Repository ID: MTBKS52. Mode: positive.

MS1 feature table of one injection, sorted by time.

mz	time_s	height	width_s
136.022	1025	1.5e1	3
688.666	1026	6.1e1	5
591.554	1026	6.0e1	5
680.484	1026	5.3e1	6
645.601	1026	5.2e1	27
443.319	1026	5.2e1	5
696.650	1026	4.2e1	5
512.511	1026	3.8e1	9
537.502	1026	3.0e1	4
531.374	1026	3.0e1	7
735.756	1026	2.2e1	5
486.498	1026	1.6e1	4
710.518	1026	5.3e1	4
700.656	1026	4.7e1	6
600.537	1026	4.4e1	5
556.575	1026	4.1e1	12
520.475	1026	3.9e1	8
754.699	1026	3.1e1	7
480.451	1026	2.8e1	4
686.202	1026	2.6e1	7
666.463	1026	1.4e1	5
642.591	1027	5.4e1	8
736.539	1027	4.6e1	6
229.140	1027	4.2e1	22
1103.750	1027	3.1e1	5
653.670	1027	2.7e1	5
102.089	1027	2.5e1	10
721.734	1027	2.2e1	4
482.473	1027	2.1e1	4
801.556	1027	1.8e1	5
497.486	1027	1.7e1	5
581.577	1027	5.7e1	10
526.523	1027	5.5e1	10
656.613	1027	5.4e1	9
714.676	1027	4.8e1	12
707.725	1027	2.6e1	6
544.470	1027	2.5e1	6
103.958	1027	2.1e1	20
712.238	1027	1.8e1	5
682.643	1028	5.3e1	4
587.520	1028	4.4e1	12
553.556	1028	4.3e1	5
498.499	1028	3.8e1	13
726.694	1028	3.3e1	11
756.707	1028	3.0e1	4
573.509	1028	3.0e1	3
523.493	1028	3.0e1	14
698.212	1028	2.8e1	6
725.666	1028	2.6e1	4
517.444	1028	1.9e1	3
273.168	1028	5.3e1	14
542.557	1028	3.5e1	5
728.690	1028	3.3e1	5
498.903	1028	3.1e1	6
566.873	1028	2.3e1	4
490.439	1028	1.8e1	6
686.643	1029	5.7e1	9
732.704	1029	4.7e1	6
534.499	1029	4.6e1	12
575.525	1029	4.5e1	11
599.529	1029	4.0e1	7
746.731	1029	3.7e1	7
401.937	1029	2.8e1	5
661.634	1029	5.8e1	7
510.493	1029	4.8e1	5
643.578	1029	4.6e1	8
537.514	1029	4.6e1	5
640.584	1029	4.3e1	5
742.698	1029	4.1e1	3
639.656	1029	3.9e1	10
697.647	1029	3.9e1	5
549.517	1029	3.4e1	6
506.475	1029	2.5e1	4
484.485	1029	2.3e1	6
634.878	1029	1.9e1	5
716.689	1030	5.3e1	10
420.317	1030	5.1e1	12
659.611	1030	5.0e1	4
524.521	1030	4.8e1	5
534.487	1030	4.5e1	4
655.581	1030	4.1e1	9
362.925	1030	3.9e1	9
685.190	1030	2.8e1	2
513.518	1030	2.1e1	4
518.476	1030	2.1e1	5
504.444	1030	1.6e1	5
583.487	1030	1.6e1	4
565.538	1030	5.5e1	6
663.642	1030	5.5e1	4
600.552	1030	5.3e1	5
679.688	1030	5.3e1	5
443.326	1030	5.3e1	5
669.603	1030	3.7e1	4
573.502	1030	3.6e1	6
570.483	1030	2.8e1	8
699.651	1030	2.8e1	5
831.565	1030	1.8e1	3
540.544	1031	6.4e1	8
688.672	1031	6.2e1	4
549.508	1031	4.8e1	16
